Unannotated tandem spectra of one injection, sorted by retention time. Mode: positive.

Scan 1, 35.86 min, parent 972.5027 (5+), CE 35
- over 20%: 595.5320 639.1566 1108.3578 1112.8519 1132.7379 1295.9889 1296.8578 1369.9684 1462.5172 1463.2220

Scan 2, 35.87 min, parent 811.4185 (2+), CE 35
- over 20%: 680.0882 736.6055 788.1021
- 5 to 20%: 666.1277 681.0349 722.6072 737.5374 1065.4912 1164.5237 1165.5431

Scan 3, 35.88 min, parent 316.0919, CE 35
- over 20%: 106.0788 214.1556 250.2482 260.9591 278.7311 280.0995 287.3187 297.2980 298.2688 299.8100

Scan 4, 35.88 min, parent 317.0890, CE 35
- over 20%: 219.0368 260.9678 261.9518 271.2294 273.0592 297.0216 298.1587 299.1577 300.9054
- 5 to 20%: 274.0240

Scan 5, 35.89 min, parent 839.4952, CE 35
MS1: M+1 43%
- over 20%: 613.4410
- 5 to 20%: 595.4860 811.2643 821.3935
- up to 5%: 521.4607

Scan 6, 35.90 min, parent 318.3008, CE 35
- over 20%: 300.3098

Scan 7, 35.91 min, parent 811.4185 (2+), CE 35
- over 20%: 679.8587 680.5403 736.5861
- 5 to 20%: 665.8484 666.5773 722.6752 737.4976 788.1494 1164.5842 1165.5590

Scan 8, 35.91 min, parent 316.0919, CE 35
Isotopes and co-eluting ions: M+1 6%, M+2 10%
- over 20%: 201.7888 260.9600 270.2644 274.1892 274.8344 297.0970 298.1227 306.7510 308.0992 309.0837

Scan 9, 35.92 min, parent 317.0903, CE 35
- over 20%: 261.1050 271.0863 280.2150 285.2197 298.2106 299.2307
- 5 to 20%: 217.2610 273.8804 275.9515 289.0870

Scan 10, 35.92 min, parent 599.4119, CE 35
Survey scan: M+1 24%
- over 20%: 221.1443 391.2297 427.3315 507.4030 581.4659
- 5 to 20%: 203.1342 247.1748 299.2640 365.3477 419.3588

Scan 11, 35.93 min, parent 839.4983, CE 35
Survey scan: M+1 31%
- over 20%: 613.4266
- 5 to 20%: 559.3121 595.4619 810.7805 811.5883 821.4380
- up to 5%: 521.4787 539.3904

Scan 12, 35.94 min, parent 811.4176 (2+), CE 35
- over 20%: 679.8066 680.5275 736.5878 788.0807
- 5 to 20%: 666.0906 722.4153 737.4641 1164.5297 1165.5656 1221.5847

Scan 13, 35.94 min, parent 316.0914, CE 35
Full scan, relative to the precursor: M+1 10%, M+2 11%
- over 20%: 150.8709 260.9201 274.1992 280.2332 287.3200 288.1062 296.6865 298.2045 303.0286 306.6825

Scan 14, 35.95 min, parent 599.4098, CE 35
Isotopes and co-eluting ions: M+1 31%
- over 20%: 221.1884 391.2888 427.2278 507.3587 581.3768
- 5 to 20%: 203.1014 247.1962 299.1657 373.2781 419.3834

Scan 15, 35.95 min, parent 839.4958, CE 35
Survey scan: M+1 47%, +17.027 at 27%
- over 20%: 613.4645
- 5 to 20%: 595.4703 810.7660 811.4920 821.4229
- up to 5%: 521.4843 539.5504

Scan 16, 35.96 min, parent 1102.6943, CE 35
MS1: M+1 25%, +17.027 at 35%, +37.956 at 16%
- over 20%: 485.2417 486.2872 647.3428 648.3792 665.2734 666.3475 1044.5626 1084.6501
- 5 to 20%: 607.3416 1083.6801

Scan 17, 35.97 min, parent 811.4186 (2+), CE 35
- over 20%: 680.1038 736.5939
- 5 to 20%: 666.1307 680.9858 722.6232 737.5490 788.1729 793.2403 1164.5538 1165.5873

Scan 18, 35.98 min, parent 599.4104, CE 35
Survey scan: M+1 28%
- over 20%: 221.1848 391.2358 427.4332 507.2562 581.4229
- 5 to 20%: 203.1818 247.1794 299.1951 365.3256 419.3023

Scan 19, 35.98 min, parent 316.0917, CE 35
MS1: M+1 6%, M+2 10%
- over 20%: 260.9509 294.8898 297.3420 298.0752 308.1062
- 5 to 20%: 187.1788 272.2519 290.0057 293.2522 307.2244

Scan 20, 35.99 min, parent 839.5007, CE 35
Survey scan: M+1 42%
- over 20%: 613.4370
- 5 to 20%: 521.4828 595.4521 810.7469 811.6263 821.5530

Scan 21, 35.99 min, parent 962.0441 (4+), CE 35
- over 20%: 846.3694 879.2846 917.0576 1003.6953 1037.3175 1091.7627 1118.3068 1124.7581 1162.4935
- 5 to 20%: 572.1768

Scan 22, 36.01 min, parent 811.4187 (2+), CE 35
- over 20%: 680.1130 736.5866 737.4735
- 5 to 20%: 666.0865 722.6744 788.0794 793.5516 1164.5608 1165.5697 1221.6185

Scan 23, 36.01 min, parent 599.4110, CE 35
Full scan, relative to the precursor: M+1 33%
- over 20%: 221.1827 391.2347 427.4027 507.3581 581.4298
- 5 to 20%: 203.1868 247.1884 299.1632 419.3042 441.3514

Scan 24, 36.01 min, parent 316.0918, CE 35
- over 20%: 176.1940 244.0619 255.3128 260.9830 273.1912 286.0355 288.0859 288.8143 297.2972 298.1340

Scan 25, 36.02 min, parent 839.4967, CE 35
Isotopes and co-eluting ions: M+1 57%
- over 20%: 613.4410
- 5 to 20%: 595.5972 811.0435 821.3709

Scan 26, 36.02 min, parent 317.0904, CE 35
- over 20%: 261.0079 271.1214 272.8927 298.2253 299.1689
- 5 to 20%: 242.8943 261.9997 279.1697 290.1655 309.0518

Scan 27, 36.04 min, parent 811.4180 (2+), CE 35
- over 20%: 680.1451 736.5972 737.4903
- 5 to 20%: 666.0392 681.0844 722.6049 788.1059 801.7343 1164.5406 1165.4888

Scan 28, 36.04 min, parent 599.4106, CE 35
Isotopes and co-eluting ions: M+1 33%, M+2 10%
- over 20%: 221.2152 391.2931 427.3978 507.3903 581.4694
- 5 to 20%: 203.2265 247.2233 299.1975 419.4125 563.4548

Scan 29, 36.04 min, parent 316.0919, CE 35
- over 20%: 133.0750 208.1248 261.0561 272.9728 274.1161 287.1082 288.3359 289.1093 297.3524 298.2078

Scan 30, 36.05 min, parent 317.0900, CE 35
- over 20%: 261.1317 271.2123 280.2427 298.2086 299.2411 309.2820
- 5 to 20%: 208.9960 242.9056 274.2207 281.2578

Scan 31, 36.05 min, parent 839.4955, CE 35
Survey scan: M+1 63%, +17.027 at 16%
- over 20%: 613.5392
- 5 to 20%: 595.5358 810.7932 821.5409
- up to 5%: 539.5099 811.6992

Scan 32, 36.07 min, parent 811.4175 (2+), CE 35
- over 20%: 680.0688 736.5993
- 5 to 20%: 666.0546 681.0498 722.6800 737.5178 787.9432 1065.5272 1164.5754 1165.5616

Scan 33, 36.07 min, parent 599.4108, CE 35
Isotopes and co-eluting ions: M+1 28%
- over 20%: 221.0861 391.3356 427.3426 507.2900 581.4048
- 5 to 20%: 203.2131 247.1417 299.2051 301.3008 365.2655

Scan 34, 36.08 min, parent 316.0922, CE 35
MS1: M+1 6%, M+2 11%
- over 20%: 242.2327 260.9906 271.7697 273.3242 279.1449 288.1243 297.3655 298.0063 299.2623 307.2224

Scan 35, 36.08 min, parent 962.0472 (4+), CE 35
- over 20%: 846.4025 879.4119 917.1796 1003.8987 1037.6802 1092.1099 1124.8149 1125.4553
- 5 to 20%: 572.1264 1162.5815

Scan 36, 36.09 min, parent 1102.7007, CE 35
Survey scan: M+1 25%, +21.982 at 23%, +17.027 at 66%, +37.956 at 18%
- over 20%: 485.2983 486.2381 647.2621 648.3553 665.2850 666.3485 1084.6221
- 5 to 20%: 1043.4962 1044.3871 1083.7747

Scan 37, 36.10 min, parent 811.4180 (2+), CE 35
- over 20%: 680.0707 736.6069
- 5 to 20%: 666.5189 681.0213 722.6414 737.5460 788.0842 1164.5365 1165.5066 1221.5275

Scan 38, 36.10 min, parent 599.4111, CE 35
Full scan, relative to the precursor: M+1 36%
- over 20%: 221.1120 391.3334 427.4467 507.3512 581.3980
- 5 to 20%: 203.1975 247.2697 299.3246 373.2958 419.3563

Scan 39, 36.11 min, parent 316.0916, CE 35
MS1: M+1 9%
- over 20%: 211.8700 218.0933 261.1297 270.2405 271.9291 272.9332 297.2545 298.2325
- 5 to 20%: 245.1099 251.2382

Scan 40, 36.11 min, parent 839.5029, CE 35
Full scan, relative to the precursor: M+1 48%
- over 20%: 613.4937
- 5 to 20%: 595.4758 810.8154 811.5552 821.5289
- up to 5%: 521.4953 539.5494

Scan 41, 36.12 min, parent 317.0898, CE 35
- over 20%: 242.0166 259.8377 260.9912 271.1679 280.3355 288.2640 298.3049 299.1217 301.3026 303.1201

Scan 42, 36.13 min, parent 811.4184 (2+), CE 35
- over 20%: 679.8215 736.5707
- 5 to 20%: 666.0820 680.4638 722.6325 737.5576 788.0682 1164.5476 1165.5413 1221.5891

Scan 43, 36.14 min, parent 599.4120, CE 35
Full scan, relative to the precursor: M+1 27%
- over 20%: 221.1376 391.2634 427.3029 507.2141 581.4149
- 5 to 20%: 203.1281 209.2089 247.2278 299.1320 563.3788

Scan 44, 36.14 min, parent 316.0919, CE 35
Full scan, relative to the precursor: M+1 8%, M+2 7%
- over 20%: 161.1219 215.9297 235.1666 261.2230 273.0883 274.1057 282.8751 288.1198 298.2778 308.1100

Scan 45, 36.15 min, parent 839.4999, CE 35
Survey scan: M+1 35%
- over 20%: 613.5467
- 5 to 20%: 521.4779 595.4774 810.7767 811.5610 821.4857
- up to 5%: 539.4769

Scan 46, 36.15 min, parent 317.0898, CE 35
- over 20%: 257.1572 261.2899 261.9590 271.2203 279.0962 298.3415 299.2495
- 5 to 20%: 243.2467 270.2324 273.2904

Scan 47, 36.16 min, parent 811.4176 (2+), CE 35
- over 20%: 680.1029 736.6171
- 5 to 20%: 666.1072 681.1269 722.7236 737.6393 787.8619 788.5560 1164.5391 1165.5669

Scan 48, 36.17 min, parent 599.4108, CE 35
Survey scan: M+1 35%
- over 20%: 221.0748 391.3071 427.3395 507.4594 581.4564
- 5 to 20%: 203.2091 247.1894 299.2331 419.2775 563.5258

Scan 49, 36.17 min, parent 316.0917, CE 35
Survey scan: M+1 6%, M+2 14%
- over 20%: 260.9947 272.9486 274.3238 279.0003 288.2269 298.1392 307.0151 308.0822
- 5 to 20%: 207.9212 244.1215

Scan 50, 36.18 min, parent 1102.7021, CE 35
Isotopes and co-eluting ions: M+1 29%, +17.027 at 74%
- over 20%: 485.3158 647.2914 648.3774 665.2305 666.2968 1084.7065
- 5 to 20%: 486.2517 607.2925 1043.6876 1044.5204

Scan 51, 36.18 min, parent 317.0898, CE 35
- over 20%: 260.9821 271.1100 280.2238 298.3217
- 5 to 20%: 257.2371 275.9859 286.7769 288.7105 299.2968 308.9366

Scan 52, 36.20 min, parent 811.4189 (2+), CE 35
- over 20%: 680.1260 736.6176
- 5 to 20%: 665.7963 681.0085 722.6943 737.5668 788.1428 793.1954 1164.5331 1165.5264

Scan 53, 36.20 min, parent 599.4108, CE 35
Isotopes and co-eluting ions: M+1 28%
- over 20%: 221.2054 391.3294 427.3641 507.3427 581.3577
- 5 to 20%: 203.2295 247.2758 299.2542 365.2575 419.3841

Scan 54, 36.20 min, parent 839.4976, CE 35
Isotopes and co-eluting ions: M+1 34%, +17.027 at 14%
- over 20%: 613.4657
- 5 to 20%: 595.4394 811.0889 821.5472
- up to 5%: 521.5045

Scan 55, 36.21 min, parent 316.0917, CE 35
- over 20%: 216.1945 241.2294 248.2836 261.0290 273.0629 280.0337 288.1385 289.3183 292.2750 298.2585

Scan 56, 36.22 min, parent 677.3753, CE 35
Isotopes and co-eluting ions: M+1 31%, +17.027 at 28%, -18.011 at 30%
- over 20%: 558.9433 559.7060 599.2836 659.3875
- 5 to 20%: 442.2003 482.2298 487.2166 645.7756 653.7643 663.0748

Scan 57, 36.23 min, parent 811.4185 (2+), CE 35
- over 20%: 680.1179 736.5818
- 5 to 20%: 666.1332 681.0410 723.1707 737.5315 788.1812 1065.5527 1164.5363 1165.5603

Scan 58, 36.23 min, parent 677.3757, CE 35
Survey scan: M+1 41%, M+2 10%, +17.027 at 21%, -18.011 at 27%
- over 20%: 397.2270 558.7650 559.4486 573.3867 658.8085 662.8069 665.4687
- 5 to 20%: 353.4003 515.0425 654.6277

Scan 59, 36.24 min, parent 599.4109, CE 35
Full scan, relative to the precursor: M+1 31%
- over 20%: 221.1430 391.2669 427.3617 507.3185 581.3286
- 5 to 20%: 203.2056 247.1995 299.2090 365.3573 419.4404

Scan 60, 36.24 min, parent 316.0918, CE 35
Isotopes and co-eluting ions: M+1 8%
- over 20%: 260.9034 269.3125 272.0807 273.0193 273.9196 274.9286 283.2820 285.9932 298.1996 304.7693

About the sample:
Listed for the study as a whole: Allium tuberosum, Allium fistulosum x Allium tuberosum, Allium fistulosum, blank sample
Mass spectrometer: LTQ-FT (Thermo Fisher Scientific)
Sample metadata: cultivar: Kinumidori; tissue: leaf; organism: Allium tuberosum
Data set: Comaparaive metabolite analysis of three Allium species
